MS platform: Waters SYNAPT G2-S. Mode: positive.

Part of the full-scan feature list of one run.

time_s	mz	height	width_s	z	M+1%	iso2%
409	133.086	6.0e3	4	-	-	-
409	371.226	2.8e3	11	-	-	-
409	453.208	1.8e3	207	-	-	-
410	124.025	4.7e3	12	-	-	-
410	320.293	1.2e3	36	-	-	-
411	428.371	1.4e3	16	-	-	-
411	399.248	1.1e3	7	-	-	-
414	310.213	1.2e3	34	-	-	-
414	177.117	1.2e3	11	-	-	-
415	716.432	1.2e3	8	-	-	-
416	672.404	1.4e3	9	-	-	-
417	156.042	6.6e3	29	-	-	-
417	327.200	2.1e3	219	-	-	-
417	191.023	1.0e3	6	-	-	-
419	383.249	1.2e3	15	-	-	-
420	231.251	1.1e3	7	-	-	-
422	432.277	9.9e2	16	-	-	-
423	429.237	1.4e3	33	-	-	-
423	381.078	1.0e3	4	-	-	-
423	343.295	9.8e2	13	-	-	-
424	652.409	1.5e3	12	-	-	-
427	628.378	1.3e3	39	-	-	-
431	179.035	1.4e3	37	-	-	-
431	541.257	1.2e3	10	-	-	-
432	246.221	1.1e3	6	-	-	-
433	268.263	4.1e3	5	-	-	-
433	415.252	1.4e3	35	-	-	-
435	277.104	2.3e3	140	-	-	-
435	240.268	1.7e3	46	-	-	-
435	231.251	1.1e3	9	-	-	-
436	240.245	3.7e3	18	-	-	-
436	149.023	1.3e3	10	-	-	-
438	476.304	1.4e3	114	-	-	-
443	180.904	9.9e2	19	-	-	-
444	310.213	1.2e3	8	-	-	-
444	381.078	1.2e3	18	-	-	-
447	541.259	1.3e3	13	-	-	-
447	139.051	1.1e3	14	-	-	-
448	428.372	8.9e2	9	-	-	-
451	628.377	1.2e3	4	-	-	-
452	410.283	1.3e3	24	-	-	-
453	716.429	1.4e3	9	-	-	-
455	177.118	1.1e3	16	-	-	-
457	178.123	1.3e3	17	-	-	-
457	231.251	1.1e3	16	-	-	-
458	890.895	1.0e3	7	-	-	-
459	564.356	1.5e3	114	-	-	-
460	191.023	1.2e3	34	-	-	-
463	672.406	1.7e3	58	-	-	-
463	694.417	1.2e3	11	-	-	-
463	628.379	1.1e3	7	-	-	-
463	429.238	1.1e3	26	-	-	-
464	648.380	1.1e3	12	-	-	-
464	217.104	1.1e3	27	-	-	-
468	365.156	2.8e3	319	-	-	-
469	650.392	1.4e3	132	-	-	-
469	246.221	1.1e3	12	-	-	-
470	716.430	1.0e3	15	-	-	-
471	191.023	1.0e3	9	-	-	-
471	104.107	9.9e2	14	-	-	-
473	415.252	1.2e3	102	-	-	-
473	231.251	1.2e3	33	-	-	-
474	179.036	1.4e3	33	-	-	-
475	541.259	8.7e2	10	-	-	-
477	217.104	9.7e2	10	-	-	-
478	693.175	1.7e3	20	-	-	-
478	178.123	1.2e3	5	-	-	-
479	410.284	1.1e3	48	-	-	-
480	124.025	3.3e3	33	-	-	-
480	320.294	7.2e2	5	-	-	-
481	177.118	1.2e3	13	-	-	-
482	161.980	9.7e2	12	-	-	-
483	604.351	8.7e2	12	-	-	-
484	210.124	9.0e2	8	-	-	-
488	606.365	1.3e3	36	-	-	-
488	191.023	1.1e3	8	-	-	-
489	180.904	1.0e3	55	-	-	-
490	138.055	8.8e2	5	-	-	-
491	139.051	8.9e2	13	-	-	-
492	520.331	1.4e3	52	-	-	-
493	429.238	1.1e3	6	-	-	-
495	753.234	3.1e3	4	-	-	-
495	608.383	1.1e3	22	-	-	-
496	246.221	2.4e3	6	-	-	-
497	541.261	1.0e3	29	-	-	-
500	310.213	1.0e3	38	-	-	-
501	383.251	9.6e2	22	-	-	-
502	178.124	8.5e2	13	-	-	-
503	381.078	1.4e3	77	-	-	-
504	318.279	7.1e2	9	-	-	-
506	628.380	1.3e3	59	-	-	-
506	324.252	1.3e3	164	-	-	-
508	648.379	9.6e2	8	-	-	-
510	694.418	1.1e3	8	-	-	-
510	177.120	1.0e3	21	-	-	-
510	178.123	1.0e3	41	-	-	-
510	399.249	8.5e2	10	-	-	-
511	251.176	1.5e3	56	-	-	-
511	432.278	1.1e3	12	-	-	-
514	672.404	1.4e3	62	-	-	-
514	246.222	9.6e2	19	-	-	-
520	608.383	1.6e3	17	-	-	-
521	320.294	9.3e2	11	-	-	-
523	179.035	8.0e2	8	-	-	-
524	648.376	8.1e2	11	-	-	-
525	231.251	1.0e3	26	-	-	-
525	210.124	8.9e2	19	-	-	-
527	138.056	7.8e2	15	-	-	-
528	437.311	1.4e3	13	-	-	-
528	476.304	1.1e3	70	-	-	-
531	399.249	9.7e2	34	-	-	-
532	694.417	1.4e3	15	-	-	-
532	321.253	9.4e2	66	-	-	-
532	652.408	7.1e2	9	-	-	-
533	541.259	1.1e3	5	-	-	-
535	305.157	2.7e3	8	-	-	-
536	497.232	1.0e3	14	-	-	-
539	564.356	1.2e3	27	-	-	-
540	234.907	1.2e3	25	-	-	-
541	606.365	1.3e3	25	-	-	-
541	584.352	1.0e3	28	-	-	-
544	608.381	1.1e3	18	-	-	-
545	272.861	1.2e3	44	-	-	-
545	437.311	8.2e2	8	-	-	-
546	334.336	8.3e2	7	-	-	-
547	410.284	8.9e2	27	-	-	-
547	648.377	8.5e2	13	-	-	-
547	320.293	7.6e2	12	-	-	-
548	131.002	2.4e3	53	-	-	-
548	179.035	1.1e3	16	-	-	-
548	294.843	1.0e3	10	-	-	-
551	191.023	3.9e3	50	-	-	-
551	140.002	1.6e3	48	-	-	-
552	118.921	1.6e3	44	-	-	-
552	628.378	9.6e2	19	-	-	-
553	256.964	4.0e3	35	-	-	-
553	234.905	3.5e3	34	-	-	-
554	172.944	1.1e3	35	-	-	-
554	242.948	1.1e3	23	-	-	-
556	214.954	1.2e3	33	-	-	-
556	231.250	9.3e2	12	-	-	-
557	177.119	1.5e3	53	-	-	-
557	694.414	1.0e3	10	-	-	-
558	158.951	2.0e3	175	-	-	-
558	228.978	1.8e3	44	-	-	-
560	383.249	9.6e2	15	-	-	-
560	104.107	9.2e2	12	-	-	-
560	652.407	8.4e2	8	-	-	-
562	294.921	1.4e3	16	-	-	-
564	410.282	7.9e2	11	-	-	-
565	177.958	1.7e3	50	-	-	-
566	256.889	1.5e3	50	-	-	-
566	694.420	8.6e2	6	-	-	-
569	318.278	1.2e3	11	-	-	-
569	224.128	7.4e2	14	-	-	-
571	399.248	9.6e2	19	-	-	-
572	832.484	1.0e3	10	-	-	-
572	320.294	8.2e2	21	-	-	-
573	541.258	9.6e2	19	-	-	-
573	672.404	9.2e2	6	-	-	-
577	217.105	1.3e3	84	-	-	-
577	415.251	1.1e3	33	-	-	-
577	210.123	7.6e2	8	-	-	-
578	251.175	1.3e3	69	-	-	-
579	564.355	1.2e3	24	-	-	-
581	520.330	1.3e3	78	-	-	-
583	177.118	9.4e2	19	-	-	-
584	139.051	1.3e3	27	-	-	-
584	432.278	1.0e3	46	-	-	-
586	178.123	1.3e3	5	-	-	-
590	675.197	3.2e3	14	1	41	-
590	497.232	1.3e3	38	-	-	-
591	310.213	2.0e3	18	-	-	-
592	156.043	5.4e3	12	-	-	-
592	437.312	3.4e3	9	-	-	-
593	300.289	3.3e3	10	-	-	-
593	246.222	3.3e3	5	-	-	-
593	268.262	2.7e3	15	-	-	-
595	149.024	5.3e3	5	-	-	-
597	950.446	3.6e3	4	1	65	-
597	568.470	2.3e3	9	-	-	-
597	612.500	2.0e3	5	-	-	-
598	328.356	6.1e3	6	-	-	-
598	860.661	4.3e3	7	-	-	-
598	1168.841	4.0e3	6	-	-	-
598	904.683	4.0e3	11	-	-	-
598	816.636	3.8e3	6	-	-	-
598	948.711	3.8e3	9	-	-	-
598	728.582	3.6e3	5	-	-	-
598	806.235	3.3e3	6	-	-	-
598	794.261	2.9e3	4	-	-	-
598	615.451	2.7e3	7	-	-	-
598	637.462	2.7e3	5	-	-	-
598	751.513	2.4e3	5	-	-	-
598	793.537	2.2e3	6	-	-	-
598	925.615	2.2e3	8	-	-	-
598	725.516	2.0e3	11	-	-	-
599	411.370	4.9e3	4	-	-	-
599	1080.793	4.3e3	9	-	-	-
599	1036.763	3.9e3	9	1	52	-
599	640.532	3.3e3	5	-	-	-
599	693.468	3.0e3	4	-	-	-
599	659.478	2.9e3	6	-	-	-
599	684.559	2.7e3	6	-	-	-
599	1057.696	2.5e3	5	-	-	-
599	747.520	2.1e3	7	-	-	-
599	705.483	1.7e3	6	-	-	-
600	707.482	5.1e3	9	-	-	-
600	471.284	4.2e3	5	-	-	-
600	509.321	2.9e3	5	-	-	-
600	885.301	2.8e3	4	-	-	-
600	596.506	2.4e3	4	-	-	-
601	416.371	4.2e3	7	-	-	-
601	300.325	3.6e3	5	-	-	-
601	372.346	2.8e3	7	-	-	-
601	772.607	2.8e3	13	-	-	-
601	327.252	2.4e3	6	-	-	-
602	376.356	4.3e3	6	-	-	-
602	298.346	3.8e3	7	-	-	-
602	364.319	2.8e3	13	-	-	-
603	443.230	5.6e3	7	-	-	-
603	537.352	5.1e3	5	-	-	-
603	1027.643	4.9e3	8	1	74	-
603	362.304	3.7e3	10	-	-	-
603	408.361	3.4e3	6	-	-	-
603	569.361	2.9e3	5	-	-	-
603	338.260	2.2e3	4	-	-	-
604	728.595	5.2e3	12	1	43	-
604	242.283	5.1e3	6	-	-	-
604	248.237	4.7e3	7	-	-	-
604	700.565	4.3e3	9	-	-	-
604	1033.759	4.2e3	9	-	-	-
604	478.319	4.1e3	6	-	-	-
604	686.553	3.7e3	12	-	-	-
604	993.738	3.4e3	21	-	-	-
604	228.268	2.9e3	6	-	-	-
604	444.403	2.3e3	5	-	-	-
605	519.136	6.1e3	7	-	-	-
605	690.496	5.5e3	7	-	-	-
605	923.204	4.6e3	8	-	-	-
605	593.422	3.6e3	6	-	-	-
605	520.137	3.5e3	5	-	-	-
605	214.252	3.4e3	7	-	-	-
605	659.423	2.7e3	5	-	-	-
605	900.650	2.5e3	8	-	-	-
606	591.435	6.3e3	6	-	-	-
606	971.653	6.0e3	9	1	58	-
606	714.584	5.8e3	14	1	48	-
606	314.341	5.7e3	10	-	-	-
606	455.334	5.7e3	57	-	-	-
606	756.629	4.5e3	11	-	-	-
606	577.421	4.1e3	6	-	-	-
606	603.436	3.9e3	7	-	-	-
606	647.458	2.8e3	4	-	-	-
607	689.479	6.2e3	9	-	-	-
607	579.433	6.1e3	7	-	-	-
607	366.408	5.6e3	9	-	-	-
607	1019.780	5.5e3	7	1	59	-
607	729.510	3.9e3	10	-	-	-
607	522.457	3.5e3	7	-	-	-
607	548.468	3.5e3	6	-	-	-
607	457.365	3.1e3	10	-	-	-
607	810.685	3.1e3	6	-	-	-
607	358.228	2.5e3	6	-	-	-
607	176.876	2.2e3	14	-	-	-
609	992.735	6.6e3	17	-	-	-
609	979.751	6.5e3	10	-	-	-
609	631.466	6.4e3	6	-	-	-
609	357.066	4.6e3	18	-	-	-
609	715.490	4.2e3	8	-	-	-
609	786.590	3.8e3	11	-	-	-
609	266.998	3.4e3	13	-	-	-
609	489.053	3.1e3	9	-	-	-
609	326.965	2.9e3	12	-	-	-
609	994.735	2.9e3	16	-	-	-
609	577.123	2.4e3	6	-	-	-
610	621.462	5.7e3	7	-	-	-
610	896.654	5.4e3	10	1	68	-
610	589.501	5.3e3	9	-	-	-
610	742.616	5.2e3	11	-	-	-
610	600.515	4.9e3	7	-	-	-
610	744.540	4.2e3	6	-	-	-
610	325.272	4.0e3	6	-	-	-
610	525.475	3.9e3	8	-	-	-
610	991.731	3.4e3	9	-	-	-
610	221.084	3.4e3	13	-	-	-
610	394.438	3.3e3	6	-	-	-
610	682.563	3.2e3	6	-	-	-
610	397.294	3.1e3	8	-	-	-
610	777.567	3.0e3	9	-	-	-
610	268.977	3.0e3	8	-	-	-
610	730.528	2.9e3	6	-	-	-
610	400.982	2.8e3	7	-	-	-
610	497.380	2.6e3	8	-	-	-
610	442.324	2.2e3	8	-	-	-
611	771.552	6.2e3	7	-	-	-
611	710.591	5.9e3	8	-	-	-
611	659.492	5.8e3	8	-	-	-
611	707.587	5.7e3	8	-	-	-
611	743.521	5.4e3	8	-	-	-
611	722.607	5.0e3	7	-	-	-
611	757.539	4.7e3	8	-	-	-
611	784.659	4.1e3	6	-	-	-
611	511.395	3.2e3	11	-	-	-
611	282.278	3.0e3	9	-	-	-
611	413.287	2.7e3	11	-	-	-
611	839.623	2.6e3	8	-	-	-
612	422.469	6.5e3	8	-	-	-
612	776.574	6.2e3	9	-	-	-
612	415.034	5.5e3	19	1	43	-
612	453.354	5.3e3	9	-	-	-
612	675.197	5.0e3	28	-	-	-
612	355.283	4.7e3	23	-	-	-
612	811.587	4.1e3	6	-	-	-
612	539.491	4.0e3	6	-	-	-
612	665.587	4.0e3	5	-	-	-
612	735.615	3.8e3	5	-	-	-
612	909.656	3.4e3	11	-	-	-
612	582.544	3.3e3	7	-	-	-
612	817.641	3.0e3	9	-	-	-
612	1018.686	2.9e3	10	-	-	-
612	769.542	2.8e3	8	-	-	-
613	724.603	6.1e3	10	-	-	-
613	738.618	4.4e3	7	-	-	-
613	1016.687	4.4e3	8	-	-	-
613	799.587	3.7e3	9	-	-	-
613	1005.802	3.6e3	6	1	90	-
613	164.128	3.4e3	58	-	-	-
613	923.672	3.4e3	7	-	-	-
613	504.105	3.2e3	16	-	-	-
613	920.666	3.0e3	9	-	-	-
613	207.032	2.9e3	21	-	-	-
613	505.102	2.8e3	13	-	-	-
613	178.123	2.6e3	13	-	-	-
614	652.584	6.6e3	7	-	-	-
614	626.568	5.8e3	9	-	-	-
614	752.638	5.4e3	11	-	-	-
614	827.605	5.2e3	9	-	-	-
614	273.257	5.1e3	13	-	-	-
614	785.578	4.0e3	5	-	-	-
614	749.626	3.8e3	11	-	-	-
614	764.644	3.7e3	5	-	-	-
614	1032.685	3.2e3	12	-	-	-
614	283.048	2.2e3	13	-	-	-
615	593.568	5.9e3	10	-	-	-
615	766.644	5.2e3	6	-	-	-
615	967.715	4.4e3	16	-	-	-
615	282.051	3.7e3	18	-	-	-
615	631.555	3.6e3	6	-	-	-
615	309.278	3.1e3	21	-	-	-
616	961.711	6.0e3	17	-	-	-
616	975.727	5.8e3	8	-	-	-
616	494.563	4.6e3	13	-	-	-
616	1017.688	4.0e3	16	-	-	-
616	451.449	2.9e3	4	-	-	-
617	829.628	6.6e3	8	-	-	-
617	804.609	5.0e3	8	-	-	-
617	698.649	4.8e3	7	-	-	-
617	777.581	4.7e3	8	-	-	-
617	758.576	3.4e3	9	-	-	-
617	465.463	3.2e3	5	-	-	-
618	505.495	6.0e3	8	-	-	-
618	722.624	5.4e3	12	-	-	-
618	709.605	4.4e3	13	-	-	-
618	856.164	3.1e3	5	-	-	-
618	284.318	2.8e3	6	-	-	-
619	479.479	6.2e3	9	-	-	-
619	962.713	4.9e3	13	-	-	-
619	676.655	4.8e3	20	-	-	-
619	648.624	4.7e3	20	-	-	-
619	745.555	4.6e3	9	-	-	-
619	531.510	4.4e3	8	-	-	-
619	414.428	4.2e3	38	-	-	-
619	662.624	3.5e3	7	-	-	-
620	771.585	6.7e3	7	-	-	-
620	255.231	6.2e3	22	-	-	-
620	311.279	6.2e3	8	-	-	-
620	636.592	5.9e3	16	-	-	-
620	927.182	5.8e3	10	1	93	78
620	832.651	5.6e3	11	1	77	-
620	519.510	5.4e3	8	-	-	-
620	916.697	4.9e3	8	-	-	-
622	635.593	6.2e3	7	-	-	-
622	632.629	5.4e3	12	-	-	-
622	869.666	4.7e3	5	-	-	-
622	883.681	4.4e3	8	-	-	-
622	711.632	4.4e3	5	-	-	-
622	923.760	4.3e3	18	-	-	-
622	661.609	3.9e3	10	-	-	-
622	797.602	3.9e3	7	-	-	-
622	909.693	3.2e3	6	-	-	-
622	615.497	3.2e3	7	-	-	-
623	777.677	6.0e3	12	-	-	-
623	747.582	6.0e3	9	-	-	-
623	479.406	5.7e3	8	-	-	-
623	885.687	5.4e3	11	-	-	-
623	846.659	4.5e3	7	-	-	-
623	465.391	3.8e3	8	-	-	-
623	660.660	3.5e3	10	-	-	-
623	425.398	3.2e3	7	-	-	-
